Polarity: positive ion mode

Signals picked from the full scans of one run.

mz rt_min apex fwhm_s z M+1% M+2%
244.993 1.45 6.1e0 5 - - -
117.939 1.45 4.1e0 5 - - -
128.025 1.45 4.1e0 4 - - -
123.054 1.45 3.0e0 5 - - -
125.024 1.48 3.6e1 4 - - -
140.002 1.48 4.7e0 5 - - -
101.022 1.48 3.0e0 7 - - -
288.981 1.48 3.0e0 3 - - -
228.055 1.49 1.1e1 3 - - -
246.955 1.49 8.1e0 3 - - -
448.986 1.49 6.6e0 3 - - -
137.068 1.49 2.9e0 7 - - -
409.026 1.50 3.5e1 3 - - -
322.089 1.50 3.1e1 6 - - -
147.032 1.50 2.6e1 2 - - -
148.065 1.50 1.6e1 5 - - -
322.600 1.50 9.1e0 5 - - -
348.074 1.51 1.9e1 5 - - -
229.163 1.51 3.3e1 5 - - -
426.008 1.51 5.1e0 3 - - -
149.950 1.51 4.1e0 5 - - -
346.118 1.52 8.4e0 4 - - -
155.003 1.53 6.1e0 4 - - -
127.040 1.53 6.1e0 6 - - -
131.962 1.53 3.4e0 5 - - -
191.972 1.53 3.0e0 3 - - -
158.010 1.54 7.9e0 3 - - -
115.038 1.55 6.1e0 4 - - -
113.965 1.56 3.0e1 4 - - -
115.042 1.56 8.1e0 3 - - -
128.955 1.59 2.4e1 6 - - -
130.051 1.61 3.2e1 6 - - -
291.954 1.61 5.1e0 3 - - -
152.071 1.61 2.0e0 3 - - -
111.983 1.62 3.0e0 2 - - -
139.983 1.62 4.1e0 6 - - -
142.965 1.63 1.5e1 3 - - -
117.936 1.63 8.1e0 7 - - -
128.036 1.63 3.0e0 3 - - -
158.005 1.64 1.2e1 10 - - -
128.949 1.65 2.0e1 3 - - -
114.969 1.65 9.1e0 7 - - -
155.005 1.65 8.1e0 4 - - -
160.103 1.65 3.2e0 5 - - -
335.941 1.65 2.0e0 5 - - -
145.939 1.67 1.5e1 4 - - -
152.061 1.67 5.1e0 3 - - -
130.967 1.67 1.9e1 4 1 16 -
186.960 1.69 1.2e1 5 - - -
135.949 1.69 7.1e0 6 - - -
166.054 1.70 1.6e1 5 - - -
104.103 1.71 6.1e0 5 - - -
121.068 1.72 9.0e0 5 - - -
149.967 1.72 3.0e0 3 - - -
102.022 1.72 3.0e0 5 - - -
127.036 1.73 6.1e0 6 - - -
128.027 1.73 5.1e0 5 - - -
186.956 1.75 1.4e1 3 - - -
129.013 1.75 3.0e0 3 - - -
126.963 1.76 5.1e0 5 - - -
106.053 1.77 4.1e0 4 - - -
143.964 1.78 1.6e1 6 - - -
107.955 1.78 3.0e0 3 - - -
130.053 1.79 2.7e1 6 - - -
142.973 1.79 6.1e0 5 - - -
193.919 1.79 4.1e0 4 - - -
145.925 1.80 7.1e0 4 - - -
151.963 1.80 2.0e0 6 - - -
643.175 1.81 2.2e1 3 - - -
190.072 1.81 1.1e1 3 - - -
113.963 1.82 1.9e1 6 - - -
267.061 1.82 5.1e0 5 - - -
139.958 1.82 3.0e0 5 - - -
128.954 1.83 3.0e1 12 - - -
115.041 1.83 7.1e0 3 - - -
241.153 1.85 1.1e1 5 - - -
158.005 1.85 7.1e0 6 - - -
145.937 1.86 9.1e0 3 - - -
319.973 1.86 6.1e0 4 - - -
217.118 1.86 2.0e0 6 - - -
119.052 1.87 2.7e1 2 - - -
148.052 1.87 7.1e0 4 - - -
145.970 1.88 6.8e0 5 - - -
121.059 1.88 3.0e0 5 - - -
217.952 1.89 2.9e1 3 - - -
130.051 1.89 2.5e1 4 - - -
361.005 1.89 1.2e1 2 - - -
113.967 1.89 3.5e1 12 - - -
152.052 1.89 1.3e1 4 - - -
218.969 1.89 1.2e1 3 - - -
170.048 1.92 2.7e1 3 - - -
189.122 1.93 1.1e1 3 - - -
101.966 1.93 3.0e0 4 - - -
169.978 1.94 5.1e0 10 - - -
128.957 1.94 2.5e1 7 - - -
182.970 1.94 8.1e0 4 - - -
133.109 1.96 2.0e1 3 - - -
138.969 1.96 3.0e0 3 - - -
260.161 1.97 3.0e1 3 - - -
352.100 1.97 2.0e0 6 - - -
